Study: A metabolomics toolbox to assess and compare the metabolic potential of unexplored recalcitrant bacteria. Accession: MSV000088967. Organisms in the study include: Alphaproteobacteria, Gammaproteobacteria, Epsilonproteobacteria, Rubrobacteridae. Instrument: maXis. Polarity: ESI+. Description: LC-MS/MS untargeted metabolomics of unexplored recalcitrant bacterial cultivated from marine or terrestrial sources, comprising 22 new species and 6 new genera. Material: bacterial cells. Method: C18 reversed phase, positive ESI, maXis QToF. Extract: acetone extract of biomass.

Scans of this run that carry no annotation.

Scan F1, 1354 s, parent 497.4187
497.419 57
226.952 100
158.964 37
90.977 39

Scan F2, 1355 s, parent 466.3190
466.319 100
464.307 3
265.963 9
226.952 4
129.988 4

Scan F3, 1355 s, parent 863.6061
863.606 100
226.952 4
129.988 3

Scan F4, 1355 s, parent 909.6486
909.648 100
430.914 11
362.927 8
226.952 12
158.965 6
90.977 16

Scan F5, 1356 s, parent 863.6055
863.605 100
265.963 2
226.952 3
158.964 1
90.977 1

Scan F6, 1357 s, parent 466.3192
466.319 100
464.307 5
265.962 8
226.952 6
129.987 4

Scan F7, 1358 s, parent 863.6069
863.606 100
551.305 1
362.926 1
226.953 3
90.977 1

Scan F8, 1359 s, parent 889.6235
889.622 100
362.928 4
265.962 5
226.952 8
90.977 8

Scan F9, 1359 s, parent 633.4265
633.426 52
430.915 8
362.927 23
294.939 7
226.952 100
158.964 10
90.977 44

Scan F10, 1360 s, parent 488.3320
488.366 8
488.332 100
487.361 27

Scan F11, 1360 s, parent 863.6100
863.607 100
226.952 3

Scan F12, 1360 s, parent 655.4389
655.438 100
654.928 4
654.431 7

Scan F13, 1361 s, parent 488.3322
488.378 6
488.332 100
487.373 19

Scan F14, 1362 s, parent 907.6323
907.632 100
430.911 4
362.927 8
226.951 7
90.977 7

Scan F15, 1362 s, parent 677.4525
677.452 100
676.944 6
676.443 7

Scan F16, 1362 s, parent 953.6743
953.674 100
951.674 5

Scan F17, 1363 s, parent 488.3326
488.366 3
488.332 100
487.363 10

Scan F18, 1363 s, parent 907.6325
907.633 100
430.915 4
362.927 6
226.952 6
158.965 3
90.977 8

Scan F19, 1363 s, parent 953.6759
953.675 100
951.671 5
226.951 6
90.977 6

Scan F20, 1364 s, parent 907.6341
907.634 100
430.915 7
362.927 8
226.951 7
158.965 3
90.977 8

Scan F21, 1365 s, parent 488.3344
488.367 3
488.333 100
487.364 13

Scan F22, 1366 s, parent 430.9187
429.320 17
226.952 100
158.964 80
90.977 64

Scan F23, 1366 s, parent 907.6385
907.633 100
498.904 3
430.915 11
362.928 11
226.952 20
158.965 8
90.977 22

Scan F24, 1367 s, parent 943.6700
943.670 100
469.925 9
430.914 11
401.937 13
362.927 8
265.963 14
226.952 26
158.965 7
129.988 14
90.977 18
85.998 5

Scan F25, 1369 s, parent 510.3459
510.346 100
508.334 2
304.973 4
265.964 4
129.988 3

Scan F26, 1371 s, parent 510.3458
510.346 100
304.974 2
265.964 2
226.952 1
129.988 2

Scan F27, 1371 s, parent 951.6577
951.658 100
226.952 4
129.986 3
90.977 5

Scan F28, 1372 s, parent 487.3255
487.361 25
487.325 100

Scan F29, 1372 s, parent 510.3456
510.345 100
304.975 2
265.963 3
129.988 1

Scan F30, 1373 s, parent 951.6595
951.659 100
265.963 3
226.951 3
158.964 3
90.977 2

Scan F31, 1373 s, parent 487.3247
487.324 100
226.951 4

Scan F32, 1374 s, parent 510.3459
510.346 100
304.975 2
265.963 2
129.987 2

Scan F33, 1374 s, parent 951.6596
951.660 100
226.953 7
90.976 3

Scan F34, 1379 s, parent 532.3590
532.358 100
531.387 11

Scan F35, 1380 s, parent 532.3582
532.358 100
226.951 2

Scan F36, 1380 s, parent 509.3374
509.338 100
507.328 7
304.974 3
265.962 3
236.986 2
129.988 6
85.997 2

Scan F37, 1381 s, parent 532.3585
532.358 100
226.951 3
158.965 1
90.976 1

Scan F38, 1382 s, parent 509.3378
509.337 100
507.330 6
304.973 4
265.962 3
129.988 3

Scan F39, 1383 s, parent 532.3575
532.358 100
226.952 3
158.964 1
90.977 1

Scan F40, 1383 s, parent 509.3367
509.337 100
507.329 5
304.973 6
265.963 5
129.987 3

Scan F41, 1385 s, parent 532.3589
532.358 100
226.952 4
158.964 1
90.977 2
89.060 1

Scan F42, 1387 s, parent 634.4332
634.433 59
430.913 7
362.927 25
294.940 7
226.952 100
158.964 9
90.977 39

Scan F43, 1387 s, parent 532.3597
532.358 100
530.378 2
226.951 4
90.977 1

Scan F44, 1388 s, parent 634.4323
634.434 69
430.914 8
362.927 20
294.940 10
227.954 5
226.952 100
158.964 10
90.977 34

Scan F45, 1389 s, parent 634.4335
634.433 72
430.914 7
362.927 23
294.939 9
226.952 100
158.964 11
90.977 40

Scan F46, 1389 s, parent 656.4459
656.446 100
654.930 6
654.435 4
226.951 6

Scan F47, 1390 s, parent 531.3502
531.349 100
226.952 9
90.977 4

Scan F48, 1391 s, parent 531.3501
531.350 100
226.951 4

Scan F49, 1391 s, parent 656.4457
656.446 100
226.951 4

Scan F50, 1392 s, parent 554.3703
554.371 100
552.392 3
552.361 3

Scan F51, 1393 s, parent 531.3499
531.350 100
226.952 3
90.977 3

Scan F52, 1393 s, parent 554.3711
554.371 100

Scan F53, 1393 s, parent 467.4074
467.408 100
399.324 5
265.963 45
226.952 10
197.975 18
158.964 11
129.988 40
90.977 10
85.997 12

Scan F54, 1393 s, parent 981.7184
981.720 100
979.705 36
401.938 4
265.962 6
226.952 5
158.964 3
129.988 4
90.976 5

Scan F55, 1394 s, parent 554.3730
554.372 100
226.952 3
90.977 1

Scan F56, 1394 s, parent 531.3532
531.349 100
226.951 6
158.964 3
90.977 2

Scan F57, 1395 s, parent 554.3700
554.371 100
552.358 1
226.951 2
90.977 1

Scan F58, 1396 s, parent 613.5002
613.501 100
611.914 11
611.414 13

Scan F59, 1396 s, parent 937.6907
937.693 100
935.680 39
430.915 4
362.926 5
226.952 8
90.977 5

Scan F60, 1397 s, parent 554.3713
554.371 100
552.392 1
226.952 2
90.977 1

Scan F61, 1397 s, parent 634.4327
634.433 100
430.914 5
362.926 16
294.939 5
226.952 60
158.964 6
90.977 22

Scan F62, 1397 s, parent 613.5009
613.501 100
611.914 22
611.412 21

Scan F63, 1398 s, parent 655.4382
655.437 100
554.368 3
265.962 4
226.952 9
90.977 5

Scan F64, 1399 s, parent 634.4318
634.432 100
430.914 5
362.926 14
294.939 5
227.955 3
226.951 60
158.964 6
90.976 17

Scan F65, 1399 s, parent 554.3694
554.370 100
552.392 1
552.356 1
265.963 1
226.951 1

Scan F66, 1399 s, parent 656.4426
656.446 100
654.435 1
265.964 2
226.952 3
90.977 2

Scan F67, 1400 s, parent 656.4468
656.445 100
654.432 1
265.964 1
226.952 3
158.964 1
90.977 1

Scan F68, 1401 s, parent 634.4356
634.432 100
430.915 6
362.926 21
294.939 8
227.955 4
226.952 86
158.964 10
90.977 37

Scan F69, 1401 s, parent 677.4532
677.452 100
265.962 4
226.951 4
129.987 4

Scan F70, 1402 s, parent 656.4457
656.445 100
309.278 1
265.962 1
226.951 3
90.977 1

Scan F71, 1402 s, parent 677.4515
677.452 100
265.962 3
226.951 5
90.977 3

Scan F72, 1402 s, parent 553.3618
553.363 100
551.354 6
281.936 6
265.963 6
226.951 11

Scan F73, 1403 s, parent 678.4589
678.458 100
611.412 2
226.952 2

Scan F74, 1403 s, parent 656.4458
656.446 100
265.964 1
226.951 4
90.977 2
